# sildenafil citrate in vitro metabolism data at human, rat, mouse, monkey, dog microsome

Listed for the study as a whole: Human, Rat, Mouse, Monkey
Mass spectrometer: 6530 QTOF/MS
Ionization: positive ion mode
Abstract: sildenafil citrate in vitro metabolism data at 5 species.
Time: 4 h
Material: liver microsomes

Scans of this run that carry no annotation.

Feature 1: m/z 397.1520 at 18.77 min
304.8578 (51)
303.8227 (13)
276.9157 (60)
262.8793 (55)
258.9154 (17)
249.8884 (54)
236.1742 (37)
232.8630 (11)
222.8521 (54)
220.9180 (65)
213.9961 (100)
208.1217 (13)
206.8966 (27)
202.9051 (34)
190.9205 (15)
183.9084 (29)
174.9655 (24)
163.0709 (22)
156.0701 (36)
135.8538 (13)
122.0592 (17)
114.9493 (23)

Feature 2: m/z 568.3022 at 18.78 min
525.0198 (5)
467.6975 (6)
439.1521 (4)
401.1740 (8)
394.7677 (7)
367.7914 (20)
362.1510 (15)
355.1431 (9)
328.9145 (4)
318.9895 (9)
312.8589 (56)
301.9250 (16)
252.2155 (4)
247.8853 (5)
244.0614 (12)
239.1498 (10)
228.9234 (10)
171.0671 (54)
153.0571 (9)
140.1823 (5)
114.1022 (14)
100.0494 (100)

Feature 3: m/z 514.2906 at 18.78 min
443.0507 (10)
403.8154 (27)
396.8465 (15)
391.8299 (68)
369.1895 (9)
358.9663 (20)
347.3907 (14)
344.8233 (24)
328.8199 (10)
319.1156 (56)
306.1033 (13)
293.1861 (12)
293.1391 (53)
268.9423 (49)
248.0661 (36)
246.1893 (47)
221.0672 (40)
215.1395 (11)
207.0414 (18)
123.0361 (34)
118.0623 (18)
117.0511 (100)

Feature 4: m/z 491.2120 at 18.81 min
405.1444 (9)
404.1482 (38)
393.1245 (10)
378.1230 (7)
377.1315 (27)
345.8260 (7)
331.0854 (8)
327.1613 (7)
313.1600 (22)
312.1559 (65)
311.1571 (59)
296.1263 (13)
293.1403 (7)
287.0709 (7)
284.1240 (7)
283.1212 (100)
282.1150 (16)
276.8741 (7)
164.0901 (6)
148.0533 (8)
136.0596 (7)
100.0919 (30)

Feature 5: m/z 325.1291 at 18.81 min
246.8639 (21)
244.8803 (61)
222.9096 (24)
220.9176 (24)
220.0874 (22)
210.9359 (30)
205.8053 (71)
202.9116 (100)
200.9288 (38)
194.8783 (41)
192.8863 (35)
186.9142 (52)
181.7873 (21)
174.8873 (19)
162.9523 (26)
160.9577 (20)
138.9620 (31)
132.9635 (23)
125.9047 (18)
124.9205 (39)
115.0070 (26)
105.0331 (32)

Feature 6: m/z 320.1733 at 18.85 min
289.1168 (19)
258.8477 (19)
255.8254 (19)
220.9182 (100)
217.1243 (12)
217.0565 (23)
198.9345 (39)
184.9072 (61)
168.9487 (11)
167.1206 (14)
167.0805 (58)
152.9913 (62)
132.9666 (16)
125.0549 (41)
122.9504 (53)
121.0988 (44)
120.8802 (20)
112.9751 (10)
111.9613 (24)
109.9657 (38)
103.0038 (54)
100.0462 (53)

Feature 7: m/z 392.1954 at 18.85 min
307.9890 (20)
304.8517 (21)
288.9359 (18)
276.8727 (26)
245.9220 (27)
242.8840 (21)
224.8494 (36)
220.9058 (25)
205.1013 (16)
189.8631 (74)
189.0545 (21)
188.9326 (22)
176.9103 (46)
175.0550 (53)
156.8916 (24)
152.9861 (20)
152.0854 (27)
136.0632 (54)
135.0809 (38)
134.8917 (76)
118.0347 (41)
100.0479 (100)

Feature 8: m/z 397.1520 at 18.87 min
305.2622 (9)
297.8556 (7)
290.8426 (6)
278.8987 (29)
261.8491 (12)
261.0511 (100)
254.8876 (33)
252.8950 (19)
244.8785 (24)
227.9994 (7)
220.9144 (78)
217.0398 (8)
214.9308 (31)
210.0761 (32)
188.1428 (20)
180.1002 (34)
169.0860 (19)
136.0572 (16)
133.0323 (9)
120.9518 (9)
114.9423 (39)
110.9753 (18)

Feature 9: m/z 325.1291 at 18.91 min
263.3307 (17)
226.8735 (74)
222.1231 (20)
220.9185 (47)
210.9424 (37)
202.9078 (77)
198.0853 (17)
189.9030 (40)
187.0413 (16)
184.8970 (20)
182.0985 (27)
173.1242 (19)
173.0887 (20)
173.0475 (100)
170.8607 (46)
150.9189 (38)
140.9076 (18)
138.9124 (29)
136.0594 (34)
128.9599 (42)
102.9694 (14)
100.0515 (22)

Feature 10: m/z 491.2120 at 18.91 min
491.2130 (5)
435.1706 (6)
404.1385 (16)
393.1332 (6)
381.2090 (9)
365.0846 (9)
313.1701 (8)
312.1564 (23)
311.1542 (19)
299.1189 (5)
297.1378 (11)
284.1185 (13)
283.1206 (100)
282.1124 (8)
278.0901 (8)
274.8921 (5)
270.8225 (4)
258.9328 (5)
255.1206 (13)
198.0878 (5)
144.0707 (5)
136.0661 (5)

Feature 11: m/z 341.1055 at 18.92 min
262.8823 (21)
252.1637 (7)
242.8820 (9)
225.1280 (18)
223.2231 (10)
222.9180 (14)
220.9165 (19)
207.8656 (5)
206.0743 (5)
203.0815 (10)
203.0124 (7)
202.9124 (100)
196.9618 (17)
188.9239 (11)
159.8997 (7)
147.0789 (11)
142.9113 (10)
140.9524 (19)
140.9123 (7)
139.9181 (11)
106.0691 (12)
105.0734 (15)

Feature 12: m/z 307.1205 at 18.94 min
243.0649 (8)
217.0510 (100)
203.0246 (9)
202.9107 (11)
202.0284 (52)
190.0601 (10)
189.0558 (20)
188.9035 (8)
174.0341 (9)
171.0448 (10)
161.0596 (50)
160.0519 (6)
151.9227 (6)
147.0361 (12)
146.0363 (33)
143.0488 (7)
133.0657 (59)
130.0442 (8)
118.0427 (20)
106.0452 (10)
105.0663 (9)
103.0562 (14)

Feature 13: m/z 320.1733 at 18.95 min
278.8642 (27)
260.9046 (36)
233.1778 (14)
231.2274 (23)
220.9164 (11)
202.9080 (30)
186.9102 (33)
176.9475 (34)
161.9060 (40)
160.1105 (100)
158.9378 (24)
149.1003 (31)
149.0664 (16)
140.9552 (26)
137.0499 (16)
133.9719 (17)
132.9588 (47)
131.8872 (16)
122.9311 (11)
121.0644 (20)
103.0057 (33)
100.0431 (68)

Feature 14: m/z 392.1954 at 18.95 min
384.8632 (14)
301.0344 (16)
288.8621 (14)
264.8726 (26)
262.9061 (16)
251.1520 (68)
240.8577 (21)
232.8960 (38)
215.8634 (26)
198.9349 (14)
187.9399 (19)
181.0780 (17)
174.1011 (26)
156.8903 (24)
152.9038 (39)
145.0210 (16)
136.0627 (22)
131.0517 (26)
123.0346 (18)
122.0529 (10)
101.0526 (13)
100.0444 (100)

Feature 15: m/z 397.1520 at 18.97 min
322.7681 (36)
321.9863 (11)
314.2279 (10)
276.9081 (20)
262.8713 (94)
260.0585 (15)
221.8958 (20)
220.9192 (19)
202.9095 (34)
198.9784 (15)
198.9499 (19)
188.9278 (37)
182.9677 (54)
177.0331 (51)
176.9576 (35)
166.0667 (10)
144.1544 (11)
138.0820 (10)
137.8268 (12)
122.0055 (29)
119.0592 (29)
110.0834 (100)

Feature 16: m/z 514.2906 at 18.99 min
456.4879 (27)
428.1326 (19)
408.0831 (12)
378.1447 (12)
370.2019 (39)
369.4099 (68)
347.0339 (27)
334.1333 (57)
318.9928 (55)
313.0784 (19)
278.8916 (58)
276.1010 (22)
254.8911 (23)
253.1089 (30)
234.9350 (20)
166.9082 (24)
148.0656 (28)
133.0833 (68)
131.0103 (15)
117.0546 (74)
115.0721 (26)
100.0493 (100)

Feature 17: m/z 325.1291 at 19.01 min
304.8686 (14)
246.2941 (8)
222.9330 (18)
220.9208 (100)
204.0078 (21)
202.9096 (57)
196.9727 (65)
187.8932 (28)
184.8988 (52)
178.9440 (11)
176.9449 (36)
170.8630 (22)
163.0857 (26)
161.9216 (9)
160.9344 (24)
160.8898 (24)
153.0154 (13)
139.0768 (17)
134.9636 (59)
127.0220 (56)
126.8779 (15)
106.9428 (30)

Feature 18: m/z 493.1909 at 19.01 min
393.1123 (8)
388.0980 (6)
365.1159 (8)
331.0753 (8)
327.9384 (20)
314.0612 (9)
313.9041 (7)
313.1683 (16)
311.1497 (22)
304.0858 (8)
299.1334 (7)
284.1299 (27)
283.1230 (100)
253.0770 (10)
252.0897 (12)
240.0866 (7)
232.0584 (12)
231.1108 (6)
202.0844 (7)
197.0512 (6)
123.0433 (9)
101.0715 (12)

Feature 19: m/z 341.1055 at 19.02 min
318.0080 (12)
293.2492 (100)
278.8281 (16)
264.8857 (16)
262.8877 (49)
234.0794 (17)
228.9311 (38)
220.9218 (39)
220.8064 (31)
210.0621 (13)
207.9920 (16)
202.9097 (82)
194.8719 (19)
184.8986 (13)
180.9841 (12)
178.9252 (20)
176.8885 (15)
163.0039 (18)
162.9365 (12)
155.0846 (12)
139.9201 (29)
111.8834 (23)

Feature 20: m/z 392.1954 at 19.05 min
378.0355 (9)
312.0571 (36)
276.9073 (23)
276.8539 (12)
270.9326 (19)
252.1076 (51)
244.9289 (10)
242.8859 (10)
240.8872 (32)
232.8675 (20)
224.8468 (39)
196.9586 (25)
173.1058 (20)
164.9361 (23)
164.8658 (29)
155.9815 (30)
152.9386 (24)
136.0642 (100)
119.0862 (35)
104.9512 (15)
100.9169 (14)
100.0496 (53)

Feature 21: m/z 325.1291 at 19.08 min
262.8930 (21)
251.8645 (27)
250.0539 (56)
235.8081 (49)
228.8872 (26)
220.9193 (100)
213.1158 (62)
202.9067 (50)
192.8813 (68)
186.9156 (32)
184.9124 (50)
178.8797 (14)
150.9685 (19)
148.9153 (14)
143.9110 (19)
140.9259 (29)
138.9581 (24)
133.0963 (38)
133.0567 (31)
129.0264 (36)
116.9924 (29)
101.0656 (30)

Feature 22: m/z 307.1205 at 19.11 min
218.0512 (29)
217.0492 (100)
204.0288 (10)
203.0238 (5)
202.9133 (12)
202.0259 (51)
191.0563 (7)
190.0520 (10)
189.0558 (37)
174.0307 (13)
161.0603 (43)
160.0464 (9)
154.9604 (11)
146.0390 (41)
133.9983 (8)
133.0651 (15)
119.0799 (7)
118.9212 (7)
118.0434 (42)
116.0606 (6)
106.0012 (7)
105.0697 (14)

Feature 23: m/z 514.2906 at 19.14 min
422.8112 (47)
394.8261 (29)
373.1505 (46)
370.1830 (34)
368.7700 (14)
357.7531 (18)
355.1120 (17)
342.8405 (100)
339.8124 (44)
311.9483 (19)
290.9958 (43)
247.0682 (54)
244.8678 (13)
240.0388 (15)
212.9234 (14)
198.9299 (27)
189.0420 (34)
169.0365 (91)
161.0739 (16)
127.9048 (15)
127.0719 (13)
117.0520 (17)

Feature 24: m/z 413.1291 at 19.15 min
387.8214 (8)
360.0154 (6)
299.8852 (10)
269.8099 (36)
248.9401 (27)
240.1620 (6)
239.9757 (100)
220.9221 (34)
220.8577 (11)
201.0343 (19)
198.9319 (15)
193.0695 (8)
180.9592 (18)
173.1109 (12)
170.9688 (36)
156.1035 (6)
155.1228 (25)
150.0486 (37)
141.0617 (11)
137.0697 (13)
123.0741 (21)
101.0595 (19)

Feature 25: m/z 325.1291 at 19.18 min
264.8802 (9)
238.8966 (37)
227.8605 (29)
225.9063 (25)
222.9662 (15)
222.9164 (38)
220.9201 (100)
202.9092 (88)
200.9124 (22)
199.1164 (12)
195.9434 (29)
195.0618 (35)
192.9824 (12)
190.1461 (9)
182.9070 (14)
178.8901 (27)
162.9293 (17)
140.9102 (11)
136.9150 (9)
126.9576 (33)
120.9757 (12)
112.9684 (18)

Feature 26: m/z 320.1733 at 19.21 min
314.7942 (21)
302.9054 (11)
242.8832 (83)
233.8687 (13)
226.9304 (38)
202.9112 (51)
190.1216 (10)
184.8965 (38)
182.9593 (9)
182.9129 (40)
172.9258 (17)
160.9137 (100)
142.9827 (10)
142.9479 (79)
136.9343 (16)
135.0843 (56)
130.0528 (47)
127.9617 (75)
115.0020 (11)
101.0473 (12)
100.1210 (20)
100.0495 (62)

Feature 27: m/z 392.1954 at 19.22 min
290.8808 (17)
286.8879 (12)
282.8809 (13)
270.9116 (12)
262.1434 (27)
261.8949 (15)
248.8393 (43)
232.8667 (16)
215.8540 (13)
213.9482 (13)
213.8559 (68)
202.9102 (33)
200.9429 (28)
182.9082 (54)
161.0840 (34)
158.9870 (12)
140.9113 (11)
140.0721 (22)
136.0580 (38)
129.0678 (19)
102.9424 (28)
100.0494 (100)

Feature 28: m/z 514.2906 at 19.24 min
408.7946 (25)
406.9894 (26)
404.1983 (28)
399.0112 (20)
378.8967 (37)
364.8954 (28)
361.8285 (64)
334.1541 (73)
330.0817 (46)
315.8234 (96)
302.8807 (38)
284.1530 (27)
283.9703 (19)
265.8652 (24)
248.3008 (24)
243.1700 (27)
233.0809 (18)
191.0977 (100)
155.8904 (23)
108.0776 (57)
101.0502 (43)
100.0424 (85)

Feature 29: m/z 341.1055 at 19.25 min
262.8770 (74)
228.8816 (27)
222.8703 (26)
220.9181 (100)
208.9252 (31)
204.1466 (39)
202.9133 (83)
196.8695 (61)
191.0153 (27)
186.0561 (38)
178.9037 (48)
168.8988 (59)
164.8775 (40)
156.8918 (18)
148.9117 (42)
135.0984 (73)
135.0189 (61)
130.0308 (22)
128.0650 (61)
120.9577 (30)
115.0339 (94)
109.0669 (23)

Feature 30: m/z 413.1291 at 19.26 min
364.9390 (18)
330.0099 (19)
301.0274 (68)
265.1539 (24)
264.9601 (23)
262.8812 (41)
249.9774 (66)
248.9070 (100)
234.1047 (27)
229.0329 (22)
220.9164 (26)
216.9164 (72)
214.0938 (52)
199.9315 (40)
186.9087 (28)
177.2072 (18)
176.9406 (72)
172.9298 (92)
132.0765 (50)
130.1555 (92)
119.0845 (47)
117.0696 (49)

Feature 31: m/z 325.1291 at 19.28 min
310.0421 (17)
220.9252 (24)
205.0249 (12)
202.9117 (100)
194.8758 (12)
188.9356 (21)
187.9935 (15)
184.8955 (28)
183.8688 (21)
180.8912 (13)
178.9482 (9)
171.8993 (37)
171.0813 (9)
165.1068 (19)
160.9601 (13)
149.0041 (20)
139.9684 (12)
137.0644 (12)
136.9217 (43)
131.0000 (14)
130.0266 (27)
109.0600 (8)

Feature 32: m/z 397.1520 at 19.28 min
382.3923 (11)
320.8920 (10)
304.8351 (25)
290.9755 (41)
290.2755 (11)
284.9099 (21)
283.1439 (9)
280.8855 (60)
278.8977 (35)
260.8958 (44)
223.9488 (60)
202.9105 (32)
192.0966 (50)
189.0546 (40)
136.1193 (8)
136.0609 (100)
123.0726 (68)
122.0701 (44)
120.9531 (49)
116.9616 (25)
116.0314 (47)
105.0699 (26)

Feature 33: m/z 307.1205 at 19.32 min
219.0537 (8)
218.0553 (8)
217.0508 (100)
216.9240 (8)
203.0272 (7)
202.0259 (80)
189.0546 (46)
175.0336 (6)
174.0357 (11)
171.0421 (6)
162.0553 (6)
161.0599 (47)
151.9041 (7)
146.0373 (48)
134.0007 (9)
133.0643 (43)
131.0467 (5)
119.0476 (10)
118.0412 (21)
109.0661 (7)
105.0718 (9)
103.0540 (22)

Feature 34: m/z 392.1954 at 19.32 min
368.0228 (13)
280.9210 (7)
276.9614 (18)
274.8427 (56)
269.8111 (14)
248.8428 (13)
228.2273 (12)
219.9122 (37)
217.0506 (42)
212.9134 (8)
209.0783 (25)
190.8968 (42)
187.9155 (11)
183.0153 (7)
173.1448 (9)
172.8608 (30)
136.1217 (8)
136.0623 (100)
108.0464 (39)
100.1336 (8)
100.0476 (96)
100.0150 (8)

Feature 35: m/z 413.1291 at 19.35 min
340.3625 (19)
302.9244 (26)
276.9062 (32)
274.8688 (54)
272.8879 (17)
272.1313 (44)
271.0111 (73)
268.9452 (24)
268.8481 (37)
260.9131 (30)
239.8886 (24)
236.9209 (26)
214.0644 (47)
206.8974 (29)
195.1030 (21)
186.0573 (40)
181.0812 (56)
177.0717 (31)
176.0797 (29)
138.9652 (75)
129.8694 (52)
109.0611 (100)

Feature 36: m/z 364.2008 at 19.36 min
262.9038 (32)
243.8983 (15)
230.9056 (22)
219.1215 (15)
208.0618 (16)
204.9246 (20)
202.9082 (51)
199.9464 (9)
177.9565 (40)
173.8794 (21)
161.8859 (21)
157.9294 (10)
152.9027 (100)
150.1026 (31)
141.0790 (10)
141.0432 (59)
126.9336 (16)
117.0989 (12)
109.1035 (36)
105.0250 (66)
101.8611 (23)
100.0471 (37)

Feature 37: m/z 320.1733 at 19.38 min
220.9186 (13)
214.1177 (24)
213.8523 (53)
204.8046 (10)
202.9079 (60)
200.0600 (20)
186.9063 (16)
183.9095 (34)
180.9213 (11)
170.9506 (22)
166.0704 (10)
150.9592 (35)
142.9088 (24)
127.0728 (17)
115.0680 (10)
114.9604 (35)
112.9652 (58)
108.0798 (14)
102.0478 (25)
101.0538 (21)
100.9251 (59)
100.0485 (100)

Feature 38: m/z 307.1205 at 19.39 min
229.0776 (8)
219.0493 (16)
218.0590 (11)
217.0485 (100)
203.0251 (18)
202.9109 (19)
202.0267 (61)
191.0113 (11)
189.0558 (66)
174.0329 (16)
161.0602 (37)
146.0372 (33)
136.0594 (8)
133.0664 (39)
132.0564 (7)
131.0150 (8)
130.9644 (7)
118.0423 (51)
115.0513 (9)
107.0185 (8)
106.0377 (12)
105.0338 (8)

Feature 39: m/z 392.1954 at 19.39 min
319.9497 (33)
278.8956 (7)
250.9558 (5)
249.0703 (22)
242.0318 (30)
240.9088 (11)
233.8782 (20)
232.8690 (14)
230.9270 (9)
220.9245 (12)
191.1744 (6)
188.9203 (11)
182.1058 (8)
180.9716 (37)
143.9074 (5)
136.9256 (11)
130.9647 (17)
119.0941 (6)
119.0639 (11)
110.9796 (14)
108.0441 (53)
100.0477 (100)

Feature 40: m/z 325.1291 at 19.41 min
301.8323 (7)
264.8898 (23)
262.8978 (7)
254.2030 (13)
232.8743 (7)
220.9258 (11)
220.8806 (21)
209.9310 (36)
203.8968 (9)
202.9023 (100)
198.1360 (10)
190.9025 (13)
179.8460 (6)
160.8918 (13)
157.9585 (20)
150.0644 (16)
127.8723 (14)
126.1585 (9)
121.0338 (46)
119.0840 (20)
112.0661 (12)
106.9221 (6)

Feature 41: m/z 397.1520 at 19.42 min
316.2029 (57)
278.8725 (55)
262.8815 (50)
259.0901 (39)
253.8285 (26)
250.8777 (100)
244.8934 (41)
232.8744 (34)
226.8823 (28)
225.8852 (36)
224.9387 (15)
224.9022 (28)
215.8683 (88)
202.9105 (94)
183.0146 (29)
163.8737 (56)
152.9027 (46)
151.9865 (24)
147.0451 (44)
146.9695 (18)
135.0253 (18)
101.0460 (82)

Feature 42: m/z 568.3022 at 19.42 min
483.3211 (37)
446.8114 (15)
445.8536 (39)
436.8425 (23)
431.9217 (14)
413.2393 (18)
410.8409 (15)
393.1718 (12)
383.1970 (14)
367.8025 (29)
361.2038 (30)
359.3810 (35)
345.0879 (59)
329.1621 (31)
314.8242 (36)
308.7998 (22)
241.0728 (40)
214.7819 (16)
184.0787 (16)
136.8373 (17)
125.0529 (100)
102.0268 (13)

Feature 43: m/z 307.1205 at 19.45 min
230.0537 (6)
229.0522 (7)
218.0589 (7)
217.0513 (100)
203.0317 (16)
202.0241 (74)
190.9232 (9)
189.0539 (36)
175.0359 (10)
174.0323 (13)
163.0576 (9)
162.0617 (12)
161.0623 (29)
160.0517 (7)
146.0395 (30)
134.0657 (8)
133.9973 (21)
133.0641 (60)
128.9482 (8)
118.0419 (25)
105.0652 (12)
103.0552 (27)

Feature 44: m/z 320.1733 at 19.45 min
279.9977 (32)
244.8946 (86)
243.8462 (23)
220.9268 (54)
217.0521 (35)
188.9307 (34)
181.0670 (24)
161.0513 (100)
158.9653 (51)
154.8655 (49)
141.0106 (26)
140.9602 (42)
140.9094 (52)
138.9640 (21)
128.9435 (59)
125.9356 (53)
123.0455 (22)
122.0675 (23)
121.0897 (32)
120.9513 (55)
101.0226 (58)
100.0470 (64)

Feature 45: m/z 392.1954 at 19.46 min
306.8770 (53)
285.9026 (32)
284.1874 (13)
275.8446 (40)
263.2643 (23)
259.9873 (11)
255.0617 (31)
248.0785 (41)
220.8639 (52)
217.0426 (29)
209.1231 (61)
203.8690 (29)
201.8235 (16)
188.8923 (25)
166.1925 (16)
165.1065 (17)
156.8904 (30)
136.0630 (38)
135.0512 (11)
126.9267 (81)
122.0565 (100)
108.0453 (20)

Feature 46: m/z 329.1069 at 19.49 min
243.1760 (16)
242.8937 (28)
224.8671 (100)
218.9786 (25)
198.9893 (14)
184.9413 (50)
178.9562 (25)
164.9800 (31)
158.8675 (94)
158.0424 (14)
156.8760 (38)
155.0081 (15)
151.9175 (43)
140.9142 (14)
138.1292 (49)
134.9679 (26)
131.0847 (21)
128.8730 (92)
111.9821 (65)
111.0382 (13)
111.0029 (57)
109.9787 (88)

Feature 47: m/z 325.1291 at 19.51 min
262.8355 (14)
220.9233 (98)
219.8833 (29)
206.8936 (27)
202.9112 (100)
197.0350 (39)
191.8835 (23)
188.9272 (15)
184.9383 (42)
182.9068 (41)
177.8880 (34)
175.1149 (22)
160.9137 (50)
156.0900 (31)
137.9072 (23)
132.9589 (41)
125.9194 (60)
125.0055 (16)
124.9348 (45)
120.0427 (58)
105.0703 (31)
100.0473 (29)

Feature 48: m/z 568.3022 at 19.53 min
506.7255 (11)
469.3226 (12)
468.4279 (9)
431.0609 (11)
389.8099 (15)
382.7035 (15)
382.0327 (20)
372.4283 (13)
342.8477 (18)
313.1245 (15)
301.9931 (65)
273.8909 (28)
213.0783 (32)
199.0923 (33)
178.1345 (70)
171.0663 (9)
137.0508 (39)
125.0545 (34)
117.0558 (100)
116.0614 (12)
101.0440 (28)
100.0502 (67)

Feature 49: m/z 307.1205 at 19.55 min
219.0668 (8)
218.0599 (38)
217.0510 (100)
214.0362 (10)
212.8903 (9)
203.0362 (13)
202.0285 (65)
190.0586 (12)
189.0588 (64)
174.0325 (7)
172.9361 (10)
161.0618 (65)
160.9434 (7)
146.0370 (55)
134.0675 (23)
134.0062 (9)
133.0646 (43)
128.9386 (10)
122.0707 (7)
118.0413 (24)
105.0698 (31)
103.0534 (13)

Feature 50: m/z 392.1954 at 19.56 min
298.8531 (7)
280.8954 (7)
262.8893 (10)
256.9048 (81)
250.0995 (23)
247.7514 (6)
241.8629 (7)
235.8428 (20)
215.8800 (9)
179.0707 (34)
177.0343 (7)
166.1721 (7)
159.1255 (6)
144.9376 (13)
137.0914 (13)
136.9339 (40)
133.1633 (12)
129.0264 (22)
115.0094 (15)
112.9967 (12)
101.0996 (7)
100.0484 (100)

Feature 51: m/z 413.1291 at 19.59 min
389.1702 (13)
318.1072 (11)
316.0121 (9)
292.8138 (9)
285.7977 (24)
244.9072 (23)
242.0555 (10)
241.9918 (12)
222.7649 (9)
213.0411 (38)
211.1501 (10)
205.9647 (32)
205.1593 (9)
205.0700 (42)
174.8795 (10)
137.0599 (92)
136.0625 (75)
133.0315 (9)
123.0781 (44)
119.0309 (30)
115.0877 (100)
100.0750 (25)

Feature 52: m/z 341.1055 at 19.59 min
268.0035 (23)
264.8733 (7)
234.0980 (5)
234.0705 (9)
222.9443 (3)
208.9499 (10)
208.1289 (5)
206.8935 (13)
202.9072 (100)
196.9577 (7)
194.8804 (5)
184.8938 (30)
178.9596 (9)
178.8892 (48)
169.9008 (13)
153.9165 (22)
144.8892 (4)
138.9914 (23)
134.9374 (24)
124.9528 (22)
109.9822 (14)
101.0295 (28)

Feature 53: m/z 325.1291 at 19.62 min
237.9895 (13)
223.9715 (20)
221.0467 (16)
220.9192 (100)
220.8742 (15)
202.9093 (87)
188.9143 (20)
186.9161 (23)
178.9523 (21)
174.8778 (27)
167.0858 (14)
163.9334 (43)
160.9600 (17)
160.9115 (18)
155.8663 (20)
135.9263 (19)
128.9452 (52)
126.8770 (20)
120.9509 (33)
112.9794 (13)
108.9603 (18)
107.0754 (33)

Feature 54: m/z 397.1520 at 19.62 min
320.8470 (20)
280.8773 (54)
280.1603 (35)
276.9274 (99)
276.8280 (78)
268.9077 (28)
262.8834 (70)
261.8847 (90)
258.9010 (28)
256.8946 (52)
252.1439 (29)
252.0255 (30)
244.8646 (37)
242.8846 (78)
220.9180 (26)
218.8938 (41)
217.8873 (49)
216.9790 (56)
203.1089 (88)
182.9193 (23)
151.9265 (34)
110.9550 (100)

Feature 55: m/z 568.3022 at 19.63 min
528.0995 (12)
460.1530 (87)
397.0598 (37)
390.7871 (26)
388.8333 (33)
387.8046 (18)
373.1837 (26)
362.8803 (35)
349.0244 (100)
345.9087 (19)
334.9854 (11)
320.7609 (56)
282.8968 (42)
262.8885 (12)
259.0997 (17)
240.9793 (16)
237.1091 (33)
187.1445 (29)
167.0743 (44)
137.0511 (39)
129.1063 (10)
100.0488 (76)

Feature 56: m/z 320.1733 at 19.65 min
312.7863 (27)
291.0347 (38)
256.8351 (13)
220.9159 (25)
209.8749 (42)
202.9108 (100)
202.0231 (62)
189.9280 (24)
188.8895 (15)
181.9671 (15)
160.9185 (13)
154.9615 (54)
152.0569 (39)
151.0322 (65)
121.9952 (23)
121.0408 (18)
120.9557 (21)
117.0770 (17)
113.0205 (34)
101.0606 (84)
100.9716 (47)
100.0482 (54)

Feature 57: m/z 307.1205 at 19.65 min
220.9147 (6)
218.0517 (31)
217.0513 (100)
203.0265 (10)
202.9044 (15)
202.0280 (68)
189.0573 (37)
175.0282 (6)
174.0337 (13)
171.0460 (10)
161.0598 (76)
146.0359 (51)
144.9152 (17)
134.0017 (21)
133.0642 (38)
132.0579 (6)
118.0436 (40)
105.0718 (10)
105.0297 (7)
104.9483 (9)
103.0584 (12)
100.9829 (8)

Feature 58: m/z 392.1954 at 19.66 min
388.7233 (16)
298.9276 (14)
297.0506 (13)
287.8771 (32)
242.9301 (26)
228.9292 (11)
216.9079 (26)
214.9271 (49)
206.8867 (21)
202.9010 (21)
201.9192 (25)
198.8884 (27)
196.9202 (33)
190.8457 (24)
178.9463 (51)
171.0391 (12)
160.8594 (16)
136.0571 (73)
121.0873 (65)
115.0141 (56)
107.0491 (17)
100.0514 (100)

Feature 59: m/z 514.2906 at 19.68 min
456.8179 (35)
398.8508 (31)
397.8160 (50)
376.8206 (57)
361.1033 (15)
355.9006 (33)
308.8553 (18)
308.8173 (28)
304.8448 (23)
301.1522 (26)
296.9135 (29)
277.1514 (20)
276.1138 (17)
254.8897 (25)
249.7945 (23)
210.9104 (26)
178.1018 (100)
174.0121 (40)
153.0110 (39)
118.0262 (29)
102.0688 (88)
100.0452 (25)

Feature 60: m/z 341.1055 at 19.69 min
262.8813 (43)
249.2869 (12)
238.8832 (22)
237.0404 (5)
220.9221 (49)
218.9201 (7)
216.9342 (19)
202.9032 (100)
196.9716 (40)
176.9578 (13)
174.1481 (7)
168.9400 (19)
160.9523 (12)
150.9608 (40)
141.0656 (44)
137.9870 (50)
134.9570 (61)
131.0769 (7)
123.0769 (14)
111.8913 (26)
105.1189 (25)
101.0100 (28)

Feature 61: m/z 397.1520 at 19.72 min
380.6890 (14)
292.8178 (90)
282.8928 (13)
279.0861 (19)
260.8907 (27)
232.8724 (50)
216.8882 (85)
214.8607 (36)
202.9417 (14)
202.8982 (74)
193.0848 (48)
189.8827 (43)
186.9027 (100)
175.0706 (23)
167.0680 (33)
162.9292 (47)
160.9911 (29)
151.0787 (51)
146.9242 (16)
136.0535 (18)
122.9326 (39)
114.9105 (20)

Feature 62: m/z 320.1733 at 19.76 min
281.1445 (28)
243.8929 (16)
233.0319 (19)
231.0292 (20)
229.0420 (20)
203.0310 (22)
202.9106 (59)
196.9658 (31)
184.8873 (30)
177.9123 (24)
161.0067 (21)
156.9533 (16)
149.8437 (23)
143.9266 (17)
140.9531 (43)
136.9795 (24)
136.0559 (14)
132.9915 (17)
130.9547 (73)
121.9515 (57)
102.9456 (41)
100.0468 (100)

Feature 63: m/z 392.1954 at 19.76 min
326.8147 (10)
319.9790 (32)
260.8973 (39)
254.9160 (17)
246.9529 (10)
244.7294 (14)
240.0797 (27)
233.8625 (46)
224.8589 (36)
218.8648 (23)
217.2477 (7)
217.0408 (22)
214.8578 (28)
210.8601 (8)
198.9365 (48)
172.8644 (30)
161.0873 (19)
136.9321 (14)
136.0568 (75)
125.0917 (13)
109.0619 (29)
100.0474 (100)
